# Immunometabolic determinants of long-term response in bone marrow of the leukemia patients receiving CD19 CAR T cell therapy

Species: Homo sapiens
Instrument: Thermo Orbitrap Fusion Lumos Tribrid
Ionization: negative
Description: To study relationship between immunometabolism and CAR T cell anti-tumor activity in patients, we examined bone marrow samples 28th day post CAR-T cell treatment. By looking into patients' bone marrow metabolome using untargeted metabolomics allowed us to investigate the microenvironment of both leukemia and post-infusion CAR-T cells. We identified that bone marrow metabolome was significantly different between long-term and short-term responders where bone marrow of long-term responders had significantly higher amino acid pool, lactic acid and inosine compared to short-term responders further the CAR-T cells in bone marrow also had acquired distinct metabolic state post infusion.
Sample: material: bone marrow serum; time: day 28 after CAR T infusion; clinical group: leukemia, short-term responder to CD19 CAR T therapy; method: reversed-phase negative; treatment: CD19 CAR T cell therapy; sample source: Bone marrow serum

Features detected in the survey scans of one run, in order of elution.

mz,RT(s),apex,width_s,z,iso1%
426.9646,86,7.4e5,14,1,24
301.0210,86,5.6e5,2,-,-
389.9915,86,4.2e5,7,-,-
311.0500,86,4.0e5,2,-,-
166.0180,86,3.5e5,3,-,-
187.1088,86,2.7e5,3,-,-
757.9718,86,2.3e5,5,1,29
436.9418,86,1.8e5,7,-,-
164.9273,86,1.8e5,10,-,-
255.8222,87,1.3e6,4,-,-
201.8021,87,1.0e6,4,-,-
295.0051,87,8.2e5,10,-,-
146.0823,87,7.9e5,3,-,-
198.9364,87,7.3e5,4,-,-
209.8338,87,6.4e5,4,-,-
215.8685,87,6.3e5,4,-,-
351.0570,87,5.6e5,3,-,-
259.8162,87,5.0e5,5,-,-
388.9920,87,4.9e5,6,-,-
225.8974,87,4.8e5,4,-,-
217.8656,87,4.5e5,4,-,-
193.8156,87,4.4e5,4,-,-
458.9752,87,4.1e5,6,-,-
179.8414,87,3.8e5,4,-,-
761.0006,87,3.5e5,4,1,39
177.8449,87,3.3e5,4,-,-
228.8461,87,3.1e5,5,-,-
221.8425,87,2.8e5,7,-,-
181.8379,87,2.7e5,4,-,-
174.9561,87,2.4e5,8,-,-
188.9076,87,2.3e5,4,-,-
163.8470,87,2.0e5,4,-,-
303.9211,87,1.9e5,8,-,-
135.9021,87,1.9e5,7,-,-
218.8172,87,1.2e6,4,-,-
220.8142,87,1.2e6,4,-,-
235.9262,87,9.0e5,4,-,-
219.8455,87,4.2e5,7,-,-
222.8112,87,3.8e5,4,-,-
246.0442,87,2.8e5,2,-,-
161.8500,87,2.3e5,4,-,-
278.8284,87,1.8e5,3,-,-
116.0353,88,9.7e5,2,-,-
245.0779,88,9.6e5,2,-,-
281.0544,88,6.1e5,3,-,-
226.9767,88,4.5e5,4,-,-
235.0085,89,1.0e6,3,-,-
481.0939,89,7.2e5,4,-,-
565.0034,89,7.1e5,2,-,-
166.0137,89,6.5e5,4,-,-
580.9981,89,6.3e5,3,1,34
414.9901,89,5.9e5,3,-,-
119.0349,89,5.5e5,2,-,-
306.9385,89,5.4e5,4,-,-
165.0058,89,3.9e5,4,-,-
327.8630,89,2.9e5,2,-,-
557.0206,89,2.7e5,2,-,-
292.8936,89,2.3e5,2,-,-
558.0205,89,2.1e5,3,-,-
329.8599,89,2.1e5,4,-,-
281.0264,89,1.9e5,5,-,-
264.9884,89,1.2e6,2,-,-
124.1218,89,1.1e6,2,-,-
525.0595,89,9.2e5,2,-,-
705.0625,89,7.7e5,2,-,-
727.0443,89,6.3e5,2,-,-
286.9705,89,5.7e5,4,-,-
248.9357,89,5.5e5,2,-,-
424.9456,89,5.3e5,2,-,-
459.1120,89,5.1e5,2,-,-
541.0255,89,4.7e5,2,1,43
456.9570,89,4.3e5,2,-,-
379.0129,89,4.3e5,3,-,-
536.0381,89,4.3e5,2,-,-
373.0261,89,4.0e5,3,-,-
373.0058,89,3.8e5,2,-,-
535.0385,89,3.7e5,2,-,-
649.1225,89,3.7e5,2,-,-
711.0494,89,3.5e5,3,-,-
254.9817,89,3.4e5,8,-,-
501.0331,89,3.2e5,2,-,-
264.9518,89,2.9e5,2,-,-
702.0330,89,2.8e5,4,-,-
502.0330,89,2.8e5,2,-,-
187.0725,89,2.6e5,2,-,-
434.9740,89,2.5e5,4,-,-
591.9646,89,2.2e5,3,-,-
521.0390,89,2.1e5,3,-,-
318.9800,89,2.1e5,2,-,-
454.0180,89,1.9e5,2,-,-
286.1747,90,1.3e6,2,-,-
399.9961,90,1.2e6,2,1,19
313.0428,90,9.4e5,2,-,-
174.0408,90,6.9e5,3,-,-
101.0244,90,6.0e5,3,-,-
675.2230,90,4.9e5,2,-,-
412.9836,90,3.5e5,2,-,-
345.9409,90,3.3e5,2,-,-
146.0459,90,1.9e5,2,-,-
155.9521,90,3.5e5,3,-,-
421.9783,90,3.4e5,2,-,-
269.8789,90,2.5e5,4,-,-
188.9495,90,2.4e5,4,-,-
173.9626,90,2.1e5,4,-,-
257.0279,90,2.0e5,2,-,-
424.0365,90,1.8e5,3,-,-
157.8631,91,1.3e6,3,-,-
334.9867,91,1.2e6,3,-,-
125.8732,91,1.1e6,3,-,-
160.8422,91,1.1e6,3,-,-
159.8602,91,8.1e5,2,-,-
127.8703,91,6.9e5,2,-,-
201.8021,91,6.8e5,3,-,-
242.9790,91,6.6e5,4,-,-
148.9801,91,6.4e5,3,-,-
203.0142,91,5.7e5,3,-,-
263.0085,91,5.2e5,3,-,-
171.9469,91,4.4e5,3,-,-
269.0877,91,4.1e5,4,-,-
447.0146,91,3.7e5,4,-,-
232.9755,91,3.3e5,2,-,-
187.9778,91,3.2e5,2,-,-
229.9723,91,3.1e5,2,-,-
401.9539,91,3.0e5,3,-,-
495.9541,91,2.9e5,3,-,-
234.9147,91,2.7e5,4,-,-
208.9738,91,2.5e5,2,-,-
511.9489,91,2.5e5,3,-,-
208.9833,91,2.4e5,3,-,-
123.9465,91,2.3e5,8,-,-
234.9759,91,2.3e5,2,-,-
232.9138,91,2.2e5,4,-,-
386.8436,91,2.1e5,2,-,-
260.9464,91,2.0e5,2,-,-
228.9160,91,1.9e5,3,-,-
240.9836,91,1.8e5,2,-,-
567.9750,91,1.8e5,2,-,-
169.8994,91,1.8e5,3,-,-
166.9966,91,1.8e5,4,-,-
147.0300,91,6.6e5,4,-,-
258.9494,91,4.4e5,3,-,-
215.0328,91,3.9e5,4,-,-
233.9469,91,3.8e5,4,-,-
207.8368,91,3.7e5,3,-,-
178.9205,91,3.5e5,3,-,-
223.9181,91,2.9e5,3,-,-
228.9423,91,1.9e5,2,-,-
218.9823,91,1.8e5,4,-,-
359.9701,92,5.6e5,3,-,-
385.0552,92,5.1e5,3,-,-
196.9569,92,4.4e5,4,-,-
112.0129,92,2.5e5,7,-,-
151.0072,92,1.8e5,4,-,-
328.9933,93,1.1e6,3,1,11
307.0587,93,9.4e5,3,-,-
253.0035,93,8.1e5,7,-,-
274.9854,93,5.3e5,8,-,-
337.9881,93,4.9e5,3,-,-
285.9301,93,4.7e5,7,-,-
319.9099,93,4.1e5,7,-,-
255.0006,93,2.9e5,7,-,-
321.9070,93,2.7e5,7,-,-
609.0221,93,2.5e5,5,-,-
329.0405,93,2.5e5,4,-,-
465.9906,93,1.3e6,5,1,23
283.9330,93,1.3e6,7,-,-
349.9886,93,1.0e6,4,1,22
587.0401,93,9.0e5,5,1,30
562.0290,93,8.9e5,6,1,19
217.0268,93,6.6e5,6,-,-
553.0344,93,6.3e5,5,1,19
631.1135,93,5.1e5,4,1,23
316.9522,93,4.4e5,7,1,14
457.0433,93,4.3e5,5,-,-
151.0551,93,3.7e5,5,-,-
529.0571,93,3.6e5,5,-,-
509.1176,93,3.4e5,5,-,-
530.0564,93,3.2e5,5,-,-
662.0431,93,3.1e5,4,-,-
487.9725,93,2.8e5,6,-,-
749.0862,93,2.7e5,4,1,47
684.0249,93,2.6e5,4,-,-
442.0133,93,2.2e5,5,-,-
324.9683,93,2.1e5,6,-,-
565.0579,93,2.0e5,4,-,-
513.0042,93,1.8e5,4,-,-
191.0081,93,1.8e5,5,-,-
112.0151,94,8.5e5,5,-,-
177.0344,94,7.4e5,5,-,-
456.9960,94,7.1e5,5,1,20
294.9701,94,6.7e5,5,-,-
176.0281,94,4.2e5,5,-,-
412.0731,94,4.2e5,4,-,-
456.0090,94,3.9e5,4,-,-
345.9635,94,3.2e5,5,-,-
680.0008,94,3.2e5,5,1,40
132.0382,94,2.9e5,5,-,-
203.9665,94,2.6e5,7,-,-
196.0436,94,2.3e5,6,-,-
249.9721,94,1.8e5,7,-,-
133.0445,94,1.8e5,4,-,-
322.9247,94,1.8e5,5,-,-
314.9944,94,7.3e5,6,-,-
627.0891,94,6.2e5,4,-,-
263.0323,94,3.2e5,7,-,-
658.0180,94,3.1e5,4,1,34
451.9841,94,2.8e5,4,-,-
293.0122,94,2.3e5,6,-,-
623.0635,94,2.2e5,4,-,-
549.0094,94,2.0e5,5,-,-
437.9883,94,1.8e5,4,-,-
408.0482,94,1.8e5,4,-,-
745.0616,94,1.8e5,5,1,51
405.0291,95,1.3e6,5,1,16
461.9657,95,1.0e6,5,1,20
173.0093,95,6.2e5,5,-,-
452.9710,95,6.1e5,5,1,17
435.9586,95,6.0e5,5,1,20
330.9726,95,4.3e5,6,-,-
572.2801,95,4.0e5,4,1,42
285.0143,95,4.0e5,7,-,-
558.0040,95,3.7e5,5,-,-
453.0181,95,3.6e5,5,1,19
427.0109,95,3.2e5,5,-,-
583.0150,95,3.2e5,6,-,-
290.9450,95,2.7e5,5,-,-
185.0570,95,2.1e5,3,-,-
135.8949,95,2.0e5,6,-,-
653.9931,95,1.9e5,4,-,-
336.9762,95,1.8e5,7,-,-
256.9721,96,6.3e5,6,-,-
184.9549,96,5.5e5,5,-,-
122.8942,96,2.7e5,10,-,-
312.9272,96,2.3e5,6,-,-
289.9368,96,1.1e6,7,-,-
310.9693,96,3.5e5,6,-,-
213.0016,96,2.9e5,6,-,-
457.9407,96,2.6e5,5,1,20
483.9473,96,2.4e5,6,1,34
305.0183,96,2.0e5,2,-,-
279.9079,97,6.5e5,7,-,-
252.9470,97,4.0e5,5,-,-
248.9785,97,3.5e5,5,-,-
326.9475,97,2.6e5,5,-,-
281.9049,97,2.3e5,5,-,-
270.9594,97,2.2e5,8,-,-
280.9891,97,2.2e5,5,-,-
144.9235,97,2.1e5,8,-,-
315.8848,97,2.0e5,4,-,-
128.0351,97,2.0e5,2,-,-
361.9494,97,1.8e5,7,-,-
197.8078,98,7.8e5,3,-,-
255.8223,98,3.9e5,2,-,-
231.0987,98,2.5e5,2,-,-
129.0194,99,3.2e5,10,-,-
351.9972,99,2.2e5,36,-,-
185.9940,99,1.2e6,3,-,-
429.0304,99,1.1e6,2,1,20
289.0678,99,1.0e6,2,1,11
196.0227,99,9.5e5,4,-,-
238.0254,99,7.5e5,3,1,9
334.0049,99,7.2e5,3,-,-
371.0364,99,6.6e5,2,-,-
425.0055,99,6.1e5,2,-,-
133.0506,99,6.0e5,4,-,-
346.0694,99,5.4e5,2,-,-
227.9605,99,4.5e5,3,-,-
247.9847,99,4.3e5,3,-,-
187.9911,99,4.0e5,3,-,-
342.0443,99,3.5e5,2,-,-
235.9681,99,3.4e5,4,-,-
272.9576,99,2.7e5,3,-,-
408.0264,99,2.7e5,2,-,-
579.0699,99,2.7e5,2,-,-
398.9811,99,2.7e5,3,-,-
202.0486,99,2.7e5,3,-,-
389.0500,99,2.6e5,3,-,-
368.0513,99,2.2e5,3,-,-
240.0491,99,2.0e5,3,-,-
311.0499,99,2.0e5,4,-,-
420.0830,99,2.0e5,3,-,-
333.0943,99,1.9e5,2,-,-
376.9987,99,1.9e5,3,-,-
339.9613,99,1.9e5,2,-,-
129.0324,99,1.8e5,2,-,-
495.0197,99,1.8e5,2,-,-
286.1748,100,3.2e5,2,-,-
264.0102,100,2.7e5,3,-,-
257.0779,100,2.2e5,3,-,-
267.9530,100,2.1e5,3,-,-
290.8740,100,8.7e5,4,-,-
288.8770,100,8.6e5,4,-,-
292.8711,100,2.6e5,4,-,-
478.9226,101,8.4e5,3,-,-
382.9401,101,5.3e5,4,-,-
212.9108,101,3.9e5,6,-,-
266.9237,101,3.8e5,6,-,-
507.8758,101,3.6e5,2,-,-
411.8939,101,2.7e5,2,-,-
152.9782,101,2.3e5,5,-,-
171.0412,101,1.9e5,2,-,-
154.9739,101,1.8e5,5,-,-
384.9354,102,8.5e5,4,-,-
402.8988,102,5.3e5,4,1,13
538.8739,102,5.1e5,3,-,-
160.0616,102,5.0e5,4,-,-
351.8435,102,4.7e5,4,-,-
180.9732,102,3.3e5,7,-,-
410.9353,102,3.0e5,4,-,-
520.9104,102,2.0e5,3,-,-
334.9114,102,1.8e5,5,-,-
303.9135,102,1.8e5,5,-,-
353.8405,102,2.7e5,4,-,-
333.8386,102,2.1e5,5,-,-
164.8362,102,2.0e5,10,-,-
283.8559,102,1.9e5,5,-,-
206.9727,102,1.8e5,11,-,-
117.9286,103,5.1e5,2,-,-
277.8211,103,4.5e5,6,-,-
225.8974,103,4.0e5,6,-,-
172.9372,103,3.8e5,7,-,-
215.8685,103,2.8e5,5,-,-
125.8732,103,2.7e5,6,-,-
309.9012,103,2.7e5,6,-,-
190.9286,103,1.8e5,8,-,-
239.9031,103,1.8e5,8,-,-
207.8368,103,5.4e5,6,-,-
205.8397,103,5.3e5,6,-,-
188.9077,103,5.0e5,7,-,-
174.9562,103,4.6e5,7,-,-
201.8021,103,4.6e5,10,-,-
207.9312,103,4.3e5,7,-,-
145.9308,103,4.3e5,10,-,-
170.9416,103,4.1e5,7,-,-
196.9410,103,2.6e5,11,-,-
200.9332,103,1.9e5,8,-,-
217.8656,103,1.8e5,5,-,-
255.8222,104,9.0e5,7,-,-
257.8192,104,8.8e5,7,-,-
162.8392,104,6.4e5,7,-,-
219.8455,104,3.4e5,5,-,-
231.8848,104,2.2e5,7,-,-
221.8425,104,2.2e5,6,-,-
190.9047,104,1.8e5,5,-,-
112.9954,104,1.8e5,5,-,-
112.9811,105,4.9e5,6,-,-
112.9819,105,4.0e5,5,-,-
241.8827,105,3.2e5,5,-,-
259.8162,105,2.8e5,7,-,-
164.9476,105,2.1e5,5,-,-
320.0625,105,3.9e5,4,1,13
302.0519,105,2.8e5,4,-,-
193.8157,105,2.0e5,10,-,-
189.0405,106,7.9e5,4,1,8
211.0139,106,3.0e5,4,-,-
179.0031,106,5.7e5,8,-,-
189.0320,106,5.3e5,7,-,-
255.9382,106,3.6e5,7,-,-
257.0193,107,2.0e5,4,-,-
391.9901,107,1.9e5,6,-,-
287.0601,108,1.1e6,5,1,10
281.0430,108,4.2e5,4,-,-
303.0264,108,4.0e5,4,-,-
210.9404,108,3.6e5,7,-,-
318.9976,108,2.9e5,5,-,-
488.0287,108,2.8e5,5,1,19
339.0786,108,2.7e5,6,-,-
353.9665,108,2.5e5,5,-,-
284.9576,108,2.0e5,6,-,-
143.0264,108,1.9e5,6,-,-
235.0373,108,1.9e5,4,-,-
243.9140,108,1.8e5,5,-,-
102.0276,108,9.2e5,3,-,-
239.9437,108,8.3e5,3,-,-
202.9779,108,6.8e5,5,-,-
440.0416,108,6.5e5,3,1,17
297.0150,108,6.1e5,3,-,-
203.9669,108,5.5e5,5,-,-
331.9845,108,5.3e5,3,1,12
267.0542,108,5.1e5,3,-,-
134.8947,108,4.9e5,26,-,-
462.0237,108,4.5e5,4,1,26
409.1121,108,4.2e5,3,1,15
403.0950,108,3.9e5,3,-,-
299.0160,108,3.3e5,3,-,-
471.0393,108,3.2e5,3,1,18
479.9869,108,3.1e5,3,1,27
241.9409,108,3.0e5,3,-,-
249.9034,108,3.0e5,5,-,-
304.0276,108,2.9e5,3,-,-
294.0124,108,2.8e5,3,-,-
327.0055,109,1.3e6,5,1,12
271.9233,109,1.3e6,5,-,-
280.9390,109,9.0e5,4,1,9
262.9757,109,5.9e5,6,-,-
218.9484,109,5.6e5,6,-,-
309.0422,109,4.7e5,5,1,12
264.0718,109,4.3e5,4,-,-
302.9211,109,4.1e5,6,-,-
260.9622,109,4.0e5,6,1,13
